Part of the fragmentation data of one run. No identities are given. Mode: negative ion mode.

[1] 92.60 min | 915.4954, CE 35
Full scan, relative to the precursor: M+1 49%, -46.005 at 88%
| m/z (Th) | I(rel) |
| ----- | ----- |
| 726.2646 | 25 |
| 733.2097 | 42 |
| 738.9909 | 40 |
| 805.7855 | 25 |
| 841.4711 | 26 |
| 854.8608 | 26 |
| 856.9342 | 33 |
| 857.6976 | 27 |
| 870.3958 | 62 |
| 871.5444 | 100 |
| 872.5904 | 53 |
| 897.9785 | 25 |

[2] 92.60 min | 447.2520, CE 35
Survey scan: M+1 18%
| m/z (Th) | I(rel) |
| ----- | ----- |
| 184.9942 | 1 |
| 279.2594 | 100 |

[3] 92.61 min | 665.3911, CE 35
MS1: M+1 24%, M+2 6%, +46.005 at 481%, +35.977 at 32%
| m/z (Th) | I(rel) |
| ----- | ----- |
| 197.0384 | 56 |
| 249.2410 | 100 |
| 253.0616 | 10 |
| 415.2018 | 62 |
| 429.4767 | 9 |
| 433.1738 | 50 |
| 447.2963 | 7 |
| 485.2823 | 13 |
| 605.3024 | 7 |
| 621.0927 | 3 |
| 622.9415 | 3 |
| 629.2888 | 4 |
| 646.8201 | 5 |
| 647.4972 | 17 |

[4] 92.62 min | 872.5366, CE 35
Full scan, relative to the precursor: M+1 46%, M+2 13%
| m/z (Th) | I(rel) |
| ----- | ----- |
| 288.9442 | 2 |
| 380.4127 | 2 |
| 398.2153 | 2 |
| 399.4679 | 2 |
| 593.2700 | 2 |
| 594.2815 | 2 |
| 612.2693 | 3 |
| 676.1686 | 2 |
| 678.4395 | 2 |
| 767.5026 | 2 |
| 768.2731 | 2 |
| 810.5191 | 2 |
| 812.4819 | 100 |
| 826.4398 | 54 |

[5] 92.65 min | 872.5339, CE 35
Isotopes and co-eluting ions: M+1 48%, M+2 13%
| m/z (Th) | I(rel) |
| ----- | ----- |
| 277.0921 | 2 |
| 591.8769 | 2 |
| 593.1955 | 3 |
| 594.3620 | 3 |
| 612.4893 | 2 |
| 660.2552 | 2 |
| 670.5019 | 2 |
| 678.5330 | 3 |
| 741.2587 | 3 |
| 788.3256 | 3 |
| 812.3538 | 100 |
| 826.3349 | 72 |
| 836.4728 | 3 |
| 840.0972 | 3 |

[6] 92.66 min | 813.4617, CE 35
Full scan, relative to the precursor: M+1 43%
| m/z (Th) | I(rel) |
| ----- | ----- |
| 227.1003 | 5 |
| 325.3591 | 4 |
| 533.3892 | 42 |
| 534.4799 | 12 |
| 535.3466 | 100 |
| 536.2729 | 7 |
| 559.3847 | 7 |
| 560.6466 | 10 |
| 561.4315 | 39 |
| 563.2303 | 2 |
| 579.5027 | 2 |
| 718.5801 | 2 |
| 745.4077 | 12 |
| 793.0609 | 10 |

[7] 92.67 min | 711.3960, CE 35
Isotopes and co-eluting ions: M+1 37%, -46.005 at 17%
| m/z (Th) | I(rel) |
| ----- | ----- |
| 372.2551 | 5 |
| 393.4163 | 5 |
| 415.1089 | 5 |
| 416.0303 | 6 |
| 431.0304 | 7 |
| 459.2685 | 15 |
| 512.9095 | 5 |
| 609.4156 | 6 |
| 637.2408 | 11 |
| 666.6891 | 40 |
| 667.3563 | 100 |
| 673.2636 | 6 |
| 693.1844 | 12 |
| 695.5434 | 5 |

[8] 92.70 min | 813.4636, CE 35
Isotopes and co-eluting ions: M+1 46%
| m/z (Th) | I(rel) |
| ----- | ----- |
| 227.0840 | 7 |
| 533.3754 | 27 |
| 534.3929 | 5 |
| 535.2972 | 100 |
| 536.1844 | 6 |
| 559.2956 | 7 |
| 560.6357 | 8 |
| 561.3672 | 41 |
| 562.3384 | 3 |
| 745.5670 | 8 |
| 764.9993 | 3 |
| 777.3980 | 4 |
| 793.1873 | 5 |
| 795.3315 | 6 |

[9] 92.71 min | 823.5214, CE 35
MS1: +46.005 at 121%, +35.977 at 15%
| m/z (Th) | I(rel) |
| ----- | ----- |
| 253.1992 | 69 |
| 277.2507 | 82 |
| 279.2190 | 28 |
| 309.2841 | 100 |
| 327.2855 | 51 |
| 545.1870 | 49 |
| 563.2128 | 20 |
| 575.3486 | 16 |
| 587.5178 | 61 |
| 664.2764 | 15 |
| 763.3349 | 64 |
| 777.0427 | 35 |
| 779.7070 | 26 |
| 787.5720 | 37 |

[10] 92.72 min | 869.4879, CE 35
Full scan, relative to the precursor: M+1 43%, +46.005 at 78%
| m/z (Th) | I(rel) |
| ----- | ----- |
| 278.3391 | 38 |
| 379.2148 | 83 |
| 397.0100 | 72 |
| 398.3107 | 73 |
| 592.0870 | 100 |
| 593.3605 | 48 |
| 608.9786 | 61 |
| 610.4666 | 41 |
| 611.3271 | 73 |
| 658.7068 | 54 |
| 676.1248 | 46 |
| 677.1944 | 49 |
| 810.5850 | 42 |
| 853.0251 | 35 |

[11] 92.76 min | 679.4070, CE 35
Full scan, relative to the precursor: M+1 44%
| m/z (Th) | I(rel) |
| ----- | ----- |
| 211.0735 | 100 |
| 249.1643 | 96 |
| 253.0940 | 16 |
| 429.3383 | 68 |
| 447.3240 | 59 |
| 485.3309 | 8 |
| 588.5805 | 7 |
| 605.8253 | 9 |
| 619.5414 | 8 |
| 635.1686 | 42 |
| 636.9835 | 8 |
| 643.2008 | 9 |
| 651.8676 | 7 |
| 661.2598 | 26 |

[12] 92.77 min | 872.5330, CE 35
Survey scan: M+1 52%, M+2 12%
| m/z (Th) | I(rel) |
| ----- | ----- |
| 374.0233 | 2 |
| 601.4293 | 2 |
| 613.6133 | 2 |
| 638.3271 | 2 |
| 705.6333 | 2 |
| 749.9749 | 3 |
| 799.8202 | 2 |
| 812.9752 | 35 |
| 813.6404 | 100 |
| 819.5435 | 2 |
| 826.2075 | 5 |
| 827.4333 | 76 |
| 837.1757 | 3 |
| 855.7346 | 2 |

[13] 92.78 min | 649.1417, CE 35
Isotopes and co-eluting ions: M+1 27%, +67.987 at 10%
| m/z (Th) | I(rel) |
| ----- | ----- |
| 184.9833 | 4 |
| 313.2380 | 3 |
| 389.7294 | 5 |
| 475.0848 | 4 |
| 551.2225 | 4 |
| 565.2892 | 5 |
| 588.6897 | 4 |
| 602.4910 | 6 |
| 605.1543 | 100 |
| 605.9814 | 11 |
| 613.1755 | 5 |
| 630.2967 | 5 |
| 631.3849 | 17 |
| 631.9872 | 6 |

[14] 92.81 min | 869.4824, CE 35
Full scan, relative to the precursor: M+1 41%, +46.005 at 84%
| m/z (Th) | I(rel) |
| ----- | ----- |
| 277.2560 | 35 |
| 305.1430 | 5 |
| 379.1188 | 64 |
| 397.2297 | 65 |
| 415.3062 | 21 |
| 491.4431 | 5 |
| 591.2142 | 100 |
| 609.1717 | 44 |
| 657.0773 | 44 |
| 675.1680 | 33 |
| 801.2964 | 6 |
| 833.6379 | 8 |
| 848.8530 | 7 |
| 851.6876 | 10 |

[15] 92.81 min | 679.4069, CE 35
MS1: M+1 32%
| m/z (Th) | I(rel) |
| ----- | ----- |
| 211.1638 | 100 |
| 231.1545 | 6 |
| 235.1393 | 5 |
| 249.2890 | 86 |
| 415.4199 | 14 |
| 429.2497 | 66 |
| 447.2967 | 64 |
| 591.5497 | 8 |
| 605.1313 | 27 |
| 633.2110 | 15 |
| 635.2201 | 48 |
| 643.3466 | 6 |
| 661.1692 | 13 |
| 661.8029 | 20 |

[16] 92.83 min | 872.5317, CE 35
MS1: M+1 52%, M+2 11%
| m/z (Th) | I(rel) |
| ----- | ----- |
| 281.2182 | 3 |
| 595.4916 | 4 |
| 705.3900 | 3 |
| 733.7403 | 8 |
| 747.7049 | 4 |
| 749.3195 | 3 |
| 797.3806 | 3 |
| 812.8581 | 14 |
| 813.4944 | 100 |
| 827.3831 | 78 |
| 828.4810 | 9 |
| 829.2805 | 8 |
| 853.2746 | 7 |
| 855.4463 | 7 |

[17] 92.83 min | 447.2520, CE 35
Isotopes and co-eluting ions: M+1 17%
| m/z (Th) | I(rel) |
| ----- | ----- |
| 185.1077 | 47 |
| 186.1993 | 9 |
| 211.2228 | 23 |
| 225.9887 | 11 |
| 253.1633 | 9 |
| 265.2149 | 9 |
| 349.3784 | 13 |
| 380.4568 | 13 |
| 389.1754 | 17 |
| 402.3346 | 10 |
| 429.2141 | 23 |
| 430.1490 | 35 |
| 431.4657 | 100 |
| 433.3560 | 30 |

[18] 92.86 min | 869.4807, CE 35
| m/z (Th) | I(rel) |
| ----- | ----- |
| 287.2606 | 4 |
| 301.1184 | 6 |
| 379.2134 | 41 |
| 397.2308 | 61 |
| 415.1918 | 13 |
| 481.2043 | 6 |
| 591.1266 | 100 |
| 609.2527 | 29 |
| 656.6342 | 18 |
| 657.2706 | 30 |
| 675.0927 | 31 |
| 721.4989 | 5 |
| 833.1790 | 8 |
| 848.9927 | 5 |

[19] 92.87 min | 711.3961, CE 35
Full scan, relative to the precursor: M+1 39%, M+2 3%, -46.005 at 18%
| m/z (Th) | I(rel) |
| ----- | ----- |
| 277.2280 | 3 |
| 278.2807 | 6 |
| 279.2220 | 11 |
| 283.1821 | 3 |
| 415.3865 | 8 |
| 431.3426 | 7 |
| 432.3398 | 3 |
| 433.1274 | 5 |
| 449.3072 | 9 |
| 450.1267 | 12 |
| 451.2472 | 5 |
| 601.3718 | 3 |
| 665.2776 | 100 |
| 693.5794 | 5 |

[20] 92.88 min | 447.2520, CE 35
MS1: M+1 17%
| m/z (Th) | I(rel) |
| ----- | ----- |
| 194.9862 | 1 |
| 211.2257 | 2 |
| 212.2555 | 2 |
| 279.3073 | 100 |
| 395.3697 | 1 |
| 412.2367 | 2 |
| 429.4680 | 2 |
| 430.3787 | 1 |
| 431.2931 | 7 |
| 433.3043 | 2 |

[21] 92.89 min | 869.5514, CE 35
| m/z (Th) | I(rel) |
| ----- | ----- |
| 277.2136 | 35 |
| 287.3253 | 6 |
| 379.2130 | 74 |
| 397.2081 | 72 |
| 415.3140 | 15 |
| 591.2687 | 100 |
| 598.4203 | 6 |
| 609.2175 | 65 |
| 657.0928 | 36 |
| 675.1595 | 39 |
| 809.4467 | 9 |
| 824.9571 | 10 |
| 833.6619 | 18 |
| 851.5153 | 9 |

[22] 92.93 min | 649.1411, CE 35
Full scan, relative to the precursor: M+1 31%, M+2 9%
| m/z (Th) | I(rel) |
| ----- | ----- |
| 207.2600 | 5 |
| 307.3438 | 6 |
| 532.6846 | 7 |
| 545.3627 | 5 |
| 557.6026 | 5 |
| 573.0521 | 6 |
| 587.2982 | 8 |
| 603.5355 | 6 |
| 604.7988 | 26 |
| 605.4018 | 100 |
| 610.6434 | 5 |
| 629.2302 | 5 |
| 630.6308 | 14 |
| 631.4235 | 27 |

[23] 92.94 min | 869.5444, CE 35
| m/z (Th) | I(rel) |
| ----- | ----- |
| 277.3197 | 33 |
| 379.2462 | 64 |
| 397.3311 | 77 |
| 431.4415 | 7 |
| 485.3392 | 11 |
| 591.1248 | 100 |
| 609.0212 | 46 |
| 657.1971 | 48 |
| 674.7046 | 11 |
| 779.0394 | 8 |
| 806.9186 | 8 |
| 833.7318 | 8 |
| 849.1350 | 15 |
| 850.8696 | 9 |

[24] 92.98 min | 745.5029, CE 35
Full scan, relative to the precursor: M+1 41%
| m/z (Th) | I(rel) |
| ----- | ----- |
| 255.2974 | 80 |
| 279.2510 | 100 |
| 280.2901 | 25 |
| 391.4442 | 7 |
| 415.2780 | 16 |
| 483.3320 | 5 |
| 489.3803 | 8 |
| 496.6063 | 4 |
| 507.3942 | 17 |
| 508.2846 | 10 |
| 509.3587 | 11 |
| 510.6119 | 7 |
| 681.7458 | 11 |
| 728.4499 | 6 |

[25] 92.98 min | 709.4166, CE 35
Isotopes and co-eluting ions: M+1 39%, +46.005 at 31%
| m/z (Th) | I(rel) |
| ----- | ----- |
| 213.1891 | 17 |
| 277.2770 | 68 |
| 280.3441 | 13 |
| 281.3336 | 6 |
| 431.2475 | 30 |
| 446.0950 | 5 |
| 447.3001 | 5 |
| 449.2230 | 100 |
| 449.9781 | 7 |
| 649.6950 | 9 |
| 662.9435 | 6 |
| 665.5530 | 12 |
| 690.8485 | 11 |
| 691.5014 | 8 |

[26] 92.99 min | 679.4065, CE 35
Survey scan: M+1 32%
| m/z (Th) | I(rel) |
| ----- | ----- |
| 211.0733 | 100 |
| 212.2326 | 39 |
| 249.1846 | 52 |
| 253.2399 | 12 |
| 281.2543 | 13 |
| 429.2632 | 18 |
| 430.3380 | 39 |
| 447.2124 | 39 |
| 448.3047 | 60 |
| 484.9749 | 17 |
| 617.7044 | 22 |
| 633.2499 | 11 |
| 636.2282 | 41 |
| 661.7758 | 33 |

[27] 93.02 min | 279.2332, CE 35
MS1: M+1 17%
| m/z (Th) | I(rel) |
| ----- | ----- |
| 92.9716 | 1 |
| 164.9239 | 1 |
| 182.9638 | 1 |
| 201.0290 | 2 |
| 211.0275 | 2 |
| 218.8263 | 2 |
| 233.0200 | 3 |
| 235.1051 | 3 |
| 237.0103 | 1 |
| 243.2022 | 2 |
| 259.2133 | 5 |
| 261.3016 | 100 |

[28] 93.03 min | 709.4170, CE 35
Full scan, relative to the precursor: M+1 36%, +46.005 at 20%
| m/z (Th) | I(rel) |
| ----- | ----- |
| 276.7766 | 12 |
| 278.2914 | 8 |
| 279.2902 | 83 |
| 281.3355 | 8 |
| 431.2121 | 21 |
| 446.3942 | 8 |
| 449.1983 | 100 |
| 475.8536 | 6 |
| 563.4857 | 5 |
| 624.8272 | 7 |
| 651.4300 | 7 |
| 665.2023 | 15 |
| 690.7292 | 6 |
| 691.5412 | 6 |

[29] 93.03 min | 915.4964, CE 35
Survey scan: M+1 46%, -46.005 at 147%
| m/z (Th) | I(rel) |
| ----- | ----- |
| 359.3700 | 27 |
| 377.1091 | 55 |
| 507.5043 | 17 |
| 540.4842 | 26 |
| 579.7982 | 43 |
| 655.6356 | 18 |
| 663.3118 | 26 |
| 717.0964 | 32 |
| 807.5898 | 33 |
| 827.5689 | 26 |
| 828.4277 | 100 |
| 855.5773 | 47 |
| 871.2708 | 33 |
| 897.2309 | 26 |

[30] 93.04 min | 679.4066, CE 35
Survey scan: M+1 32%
| m/z (Th) | I(rel) |
| ----- | ----- |
| 211.1161 | 100 |
| 212.1516 | 29 |
| 250.2779 | 28 |
| 253.0872 | 18 |
| 381.1792 | 7 |
| 415.3122 | 14 |
| 416.3532 | 10 |
| 429.2661 | 27 |
| 430.3567 | 14 |
| 447.2170 | 22 |
| 448.3602 | 20 |
| 620.2244 | 11 |
| 626.4896 | 7 |
| 636.1223 | 46 |

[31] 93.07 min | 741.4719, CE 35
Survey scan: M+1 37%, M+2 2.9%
| m/z (Th) | I(rel) |
| ----- | ----- |
| 253.2670 | 1 |
| 277.3336 | 16 |
| 279.2941 | 2 |
| 280.3479 | 2 |
| 413.1826 | 3 |
| 483.4275 | 2 |
| 505.3159 | 100 |
| 723.0189 | 1 |

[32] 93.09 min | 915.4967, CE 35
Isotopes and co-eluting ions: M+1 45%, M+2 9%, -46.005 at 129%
| m/z (Th) | I(rel) |
| ----- | ----- |
| 294.6904 | 65 |
| 455.1785 | 28 |
| 499.3047 | 28 |
| 535.2139 | 48 |
| 605.5368 | 21 |
| 667.0380 | 21 |
| 728.3040 | 21 |
| 786.9880 | 23 |
| 816.8170 | 49 |
| 827.1170 | 23 |
| 828.4345 | 100 |
| 845.7508 | 24 |
| 855.6229 | 35 |
| 871.5422 | 35 |

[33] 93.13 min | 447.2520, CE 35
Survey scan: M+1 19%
| m/z (Th) | I(rel) |
| ----- | ----- |
| 211.2088 | 1 |
| 279.2485 | 100 |

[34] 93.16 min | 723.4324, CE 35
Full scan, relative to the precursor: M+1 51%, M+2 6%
| m/z (Th) | I(rel) |
| ----- | ----- |
| 227.0581 | 19 |
| 277.2447 | 73 |
| 463.3068 | 15 |
| 469.3355 | 48 |
| 551.6714 | 13 |
| 631.1086 | 19 |
| 635.5054 | 18 |
| 661.4933 | 18 |
| 677.2402 | 67 |
| 678.8437 | 51 |
| 681.6185 | 18 |
| 687.5035 | 24 |
| 704.6000 | 77 |
| 705.3819 | 100 |

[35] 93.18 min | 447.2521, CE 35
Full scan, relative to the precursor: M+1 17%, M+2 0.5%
| m/z (Th) | I(rel) |
| ----- | ----- |
| 279.2610 | 100 |

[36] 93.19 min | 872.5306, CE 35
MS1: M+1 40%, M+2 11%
| m/z (Th) | I(rel) |
| ----- | ----- |
| 414.2153 | 1 |
| 543.1994 | 1 |
| 564.0252 | 3 |
| 724.6425 | 1 |
| 806.2402 | 2 |
| 811.8301 | 11 |
| 812.4592 | 100 |
| 813.4350 | 1 |
| 826.4000 | 72 |
| 828.1368 | 2 |

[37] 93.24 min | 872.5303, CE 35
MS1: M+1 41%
| m/z (Th) | I(rel) |
| ----- | ----- |
| 612.2308 | 1 |
| 648.1420 | 1 |
| 768.0148 | 1 |
| 811.9816 | 25 |
| 812.5942 | 100 |
| 826.3761 | 78 |
| 828.2946 | 3 |
| 840.3740 | 2 |

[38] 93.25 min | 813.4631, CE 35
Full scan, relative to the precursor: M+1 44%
| m/z (Th) | I(rel) |
| ----- | ----- |
| 227.0005 | 5 |
| 279.3219 | 5 |
| 293.2845 | 5 |
| 325.2339 | 5 |
| 533.3187 | 22 |
| 534.4330 | 12 |
| 535.2867 | 100 |
| 536.0743 | 5 |
| 559.3395 | 12 |
| 560.6771 | 6 |
| 561.3196 | 60 |
| 562.4517 | 4 |
| 563.3332 | 7 |
| 792.8683 | 8 |

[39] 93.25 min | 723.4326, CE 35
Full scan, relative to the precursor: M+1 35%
| m/z (Th) | I(rel) |
| ----- | ----- |
| 277.2583 | 52 |
| 278.8831 | 32 |
| 393.2213 | 23 |
| 443.2513 | 23 |
| 463.1120 | 35 |
| 469.2391 | 44 |
| 567.0907 | 21 |
| 659.4368 | 31 |
| 662.4155 | 24 |
| 663.3768 | 28 |
| 677.3821 | 38 |
| 678.9835 | 82 |
| 704.2686 | 43 |
| 705.1890 | 100 |

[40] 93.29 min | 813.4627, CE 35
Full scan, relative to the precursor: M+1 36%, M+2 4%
| m/z (Th) | I(rel) |
| ----- | ----- |
| 325.2558 | 3 |
| 532.6867 | 3 |
| 533.2991 | 13 |
| 534.2796 | 10 |
| 535.3697 | 100 |
| 536.3995 | 7 |
| 559.3858 | 6 |
| 561.3359 | 50 |
| 563.3981 | 4 |
| 579.0648 | 3 |
| 745.4751 | 9 |
| 750.7283 | 4 |
| 792.9100 | 4 |
| 794.9166 | 4 |

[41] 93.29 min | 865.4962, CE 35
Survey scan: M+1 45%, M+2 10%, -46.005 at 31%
| m/z (Th) | I(rel) |
| ----- | ----- |
| 278.2325 | 36 |
| 483.3809 | 31 |
| 553.1498 | 42 |
| 555.5002 | 49 |
| 609.2443 | 100 |
| 638.3004 | 77 |
| 757.3550 | 39 |
| 760.7883 | 31 |
| 812.2354 | 39 |
| 813.5046 | 64 |
| 826.0582 | 42 |
| 829.1793 | 73 |
| 833.7391 | 43 |
| 847.3214 | 95 |

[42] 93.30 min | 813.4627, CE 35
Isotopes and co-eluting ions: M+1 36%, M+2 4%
| m/z (Th) | I(rel) |
| ----- | ----- |
| 253.1742 | 6 |
| 533.4357 | 4 |
| 534.7172 | 14 |
| 535.3655 | 100 |
| 536.3529 | 27 |
| 537.1975 | 34 |
| 561.2936 | 28 |
| 563.3128 | 49 |
| 564.3971 | 5 |
| 565.4005 | 4 |
| 689.4537 | 4 |
| 741.3033 | 6 |
| 765.4355 | 8 |
| 797.4636 | 3 |

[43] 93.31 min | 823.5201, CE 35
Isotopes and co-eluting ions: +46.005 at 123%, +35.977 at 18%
| m/z (Th) | I(rel) |
| ----- | ----- |
| 253.1405 | 57 |
| 277.2771 | 100 |
| 291.0279 | 30 |
| 309.2641 | 40 |
| 327.3949 | 86 |
| 493.1944 | 47 |
| 545.2527 | 30 |
| 587.3646 | 30 |
| 719.3423 | 16 |
| 762.5550 | 38 |
| 763.5235 | 62 |
| 777.1489 | 47 |
| 783.1990 | 17 |
| 787.0710 | 15 |

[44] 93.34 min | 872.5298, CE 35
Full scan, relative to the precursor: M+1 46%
| m/z (Th) | I(rel) |
| ----- | ----- |
| 325.3043 | 1 |
| 591.1926 | 2 |
| 687.4674 | 2 |
| 755.6221 | 2 |
| 768.6203 | 2 |
| 784.0526 | 2 |
| 795.8214 | 2 |
| 799.5506 | 1 |
| 813.3840 | 100 |
| 814.0944 | 2 |
| 826.6912 | 5 |
| 827.3859 | 63 |
| 829.4152 | 3 |
| 852.9641 | 4 |

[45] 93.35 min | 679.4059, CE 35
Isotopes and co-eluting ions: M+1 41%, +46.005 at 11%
| m/z (Th) | I(rel) |
| ----- | ----- |
| 211.1646 | 98 |
| 249.1749 | 87 |
| 252.9789 | 7 |
| 415.4570 | 7 |
| 429.2651 | 50 |
| 443.0818 | 5 |
| 447.2646 | 67 |
| 593.1370 | 6 |
| 607.4375 | 9 |
| 615.2758 | 10 |
| 616.8469 | 5 |
| 617.7126 | 6 |
| 635.1477 | 100 |
| 661.3887 | 38 |

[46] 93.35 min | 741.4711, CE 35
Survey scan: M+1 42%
| m/z (Th) | I(rel) |
| ----- | ----- |
| 253.1798 | 2 |
| 277.2996 | 13 |
| 278.2352 | 5 |
| 280.1930 | 2 |
| 413.2769 | 3 |
| 483.3806 | 1 |
| 505.2830 | 100 |
| 506.3120 | 47 |
| 700.8261 | 2 |
| 724.4131 | 1 |

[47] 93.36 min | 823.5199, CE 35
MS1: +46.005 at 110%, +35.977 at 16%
| m/z (Th) | I(rel) |
| ----- | ----- |
| 253.1081 | 49 |
| 277.3336 | 49 |
| 279.2803 | 52 |
| 281.2894 | 32 |
| 309.3823 | 77 |
| 327.2723 | 58 |
| 513.1233 | 30 |
| 565.9839 | 11 |
| 587.4522 | 26 |
| 654.7375 | 13 |
| 763.5560 | 100 |
| 778.8176 | 39 |
| 787.6850 | 25 |
| 805.6553 | 57 |

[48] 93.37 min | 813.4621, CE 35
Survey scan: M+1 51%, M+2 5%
| m/z (Th) | I(rel) |
| ----- | ----- |
| 535.3111 | 100 |
| 536.4957 | 21 |
| 537.2825 | 23 |
| 553.3705 | 3 |
| 561.4224 | 21 |
| 562.4487 | 13 |
| 563.3298 | 40 |
| 564.4324 | 7 |
| 634.1119 | 3 |
| 699.3743 | 4 |
| 711.6055 | 2 |
| 715.4841 | 3 |
| 756.3217 | 3 |
| 765.5527 | 17 |

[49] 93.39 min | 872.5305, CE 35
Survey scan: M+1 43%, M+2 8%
| m/z (Th) | I(rel) |
| ----- | ----- |
| 404.4089 | 2 |
| 444.3989 | 1 |
| 607.4764 | 1 |
| 693.2040 | 2 |
| 768.4540 | 2 |
| 769.3051 | 2 |
| 809.9675 | 1 |
| 812.8721 | 7 |
| 813.5259 | 100 |
| 814.4414 | 1 |
| 826.0699 | 2 |
| 827.3266 | 59 |
| 829.1353 | 8 |
| 856.1559 | 2 |

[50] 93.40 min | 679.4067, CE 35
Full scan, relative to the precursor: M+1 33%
| m/z (Th) | I(rel) |
| ----- | ----- |
| 211.1572 | 99 |
| 415.3573 | 15 |
| 429.1533 | 47 |
| 447.3311 | 36 |
| 485.2297 | 10 |
| 602.7734 | 11 |
| 605.0620 | 12 |
| 617.8347 | 14 |
| 619.5047 | 14 |
| 632.3091 | 10 |
| 635.2584 | 100 |
| 640.0851 | 10 |
| 643.3517 | 16 |
| 661.3378 | 53 |

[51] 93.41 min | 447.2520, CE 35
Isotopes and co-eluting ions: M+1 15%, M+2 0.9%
| m/z (Th) | I(rel) |
| ----- | ----- |
| 185.0522 | 2 |
| 212.1941 | 2 |
| 279.3357 | 100 |
| 385.3675 | 1 |
| 404.2487 | 2 |
| 421.1871 | 2 |
| 431.3355 | 9 |
| 433.4556 | 1 |

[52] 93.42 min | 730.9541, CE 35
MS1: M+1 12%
| m/z (Th) | I(rel) |
| ----- | ----- |
| 212.9742 | 14 |
| 218.9993 | 21 |
| 281.0554 | 100 |
| 330.8866 | 64 |
| 369.1362 | 17 |
| 381.2280 | 19 |
| 415.1131 | 18 |
| 431.1794 | 29 |
| 481.1506 | 15 |
| 531.2214 | 21 |
| 575.0889 | 22 |
| 677.5438 | 15 |
| 684.2080 | 33 |
| 712.2416 | 21 |

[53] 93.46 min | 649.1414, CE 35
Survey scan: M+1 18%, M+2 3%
| m/z (Th) | I(rel) |
| ----- | ----- |
| 512.8786 | 8 |
| 520.9169 | 11 |
| 563.2236 | 6 |
| 574.8649 | 4 |
| 576.1649 | 3 |
| 589.5953 | 6 |
| 591.1343 | 7 |
| 593.4186 | 3 |
| 594.5048 | 5 |
| 605.2033 | 100 |
| 612.4991 | 4 |
| 620.9868 | 3 |
| 630.8262 | 7 |
| 631.7253 | 11 |

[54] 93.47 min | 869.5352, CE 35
| m/z (Th) | I(rel) |
| ----- | ----- |
| 379.1705 | 100 |
| 397.2245 | 28 |
| 461.5377 | 30 |
| 469.5703 | 36 |
| 563.7586 | 28 |
| 581.4800 | 30 |
| 599.6755 | 30 |
| 608.5754 | 40 |
| 656.8828 | 43 |
| 691.2291 | 38 |
| 751.3730 | 32 |
| 785.4855 | 62 |
| 807.0709 | 35 |
| 851.6661 | 41 |

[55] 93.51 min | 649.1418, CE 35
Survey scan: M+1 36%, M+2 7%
| m/z (Th) | I(rel) |
| ----- | ----- |
| 411.0135 | 8 |
| 422.2639 | 9 |
| 476.3759 | 9 |
| 503.3093 | 10 |
| 547.4655 | 7 |
| 562.8774 | 8 |
| 565.1384 | 10 |
| 589.3182 | 16 |
| 594.5809 | 7 |
| 605.1689 | 100 |
| 605.7884 | 24 |
| 613.4028 | 10 |
| 630.2305 | 21 |
| 631.4758 | 44 |

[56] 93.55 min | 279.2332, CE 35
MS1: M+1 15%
| m/z (Th) | I(rel) |
| ----- | ----- |
| 95.0946 | 3 |
| 96.9595 | 3 |
| 107.0540 | 2 |
| 121.1390 | 3 |
| 192.8630 | 2 |
| 217.0533 | 2 |
| 219.2405 | 5 |
| 224.9687 | 2 |
| 236.9176 | 2 |
| 243.2942 | 2 |
| 247.0243 | 2 |
| 259.1159 | 14 |
| 261.2493 | 100 |
| 263.2243 | 2 |

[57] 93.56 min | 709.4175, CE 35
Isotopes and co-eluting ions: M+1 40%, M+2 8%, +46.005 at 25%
| m/z (Th) | I(rel) |
| ----- | ----- |
| 277.2416 | 100 |
| 278.2645 | 11 |
| 279.2592 | 76 |
| 431.2892 | 24 |
| 447.3356 | 20 |
| 449.2579 | 36 |
| 455.3373 | 4 |
| 475.3598 | 10 |
| 613.3155 | 4 |
| 647.4394 | 6 |
| 663.1982 | 6 |
| 665.3629 | 12 |
| 690.5699 | 4 |
| 691.4321 | 6 |

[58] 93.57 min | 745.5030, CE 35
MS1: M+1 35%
| m/z (Th) | I(rel) |
| ----- | ----- |
| 255.2646 | 100 |
| 256.2639 | 35 |
| 279.2468 | 86 |
| 280.2785 | 37 |
| 282.8989 | 7 |
| 392.0687 | 11 |
| 415.2487 | 23 |
| 489.4938 | 20 |
| 490.4064 | 8 |
| 507.3405 | 14 |
| 508.3818 | 21 |
| 509.2933 | 15 |
| 510.1141 | 15 |
| 681.9846 | 24 |

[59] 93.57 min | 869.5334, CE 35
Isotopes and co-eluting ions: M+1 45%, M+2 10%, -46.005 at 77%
| m/z (Th) | I(rel) |
| ----- | ----- |
| 277.3461 | 21 |
| 379.3110 | 75 |
| 397.1317 | 100 |
| 415.3998 | 15 |
| 511.4164 | 20 |
| 591.2840 | 27 |
| 609.3123 | 19 |
| 646.5583 | 19 |
| 675.1107 | 20 |
| 755.4327 | 17 |
| 784.7382 | 14 |
| 811.3220 | 22 |
| 822.3216 | 23 |
| 823.3502 | 16 |

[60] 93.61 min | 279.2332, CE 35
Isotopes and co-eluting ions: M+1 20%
| m/z (Th) | I(rel) |
| ----- | ----- |
| 173.1899 | 1 |
| 205.2451 | 1 |
| 237.1747 | 4 |
| 251.2035 | 4 |
| 259.1998 | 10 |
| 261.2966 | 100 |
| 262.1030 | 1 |
| 263.2331 | 2 |
| 264.1475 | 2 |

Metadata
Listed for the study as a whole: Petroselinum crispum, blank sample
Instrument: LTQ-FT (Thermo Fisher Scientific)
Run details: cultivar: Paramount; organism: Petroselinum crispum; treatment: greenhouse grown, 34S labeled
Data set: LC-MS analysis of parsley
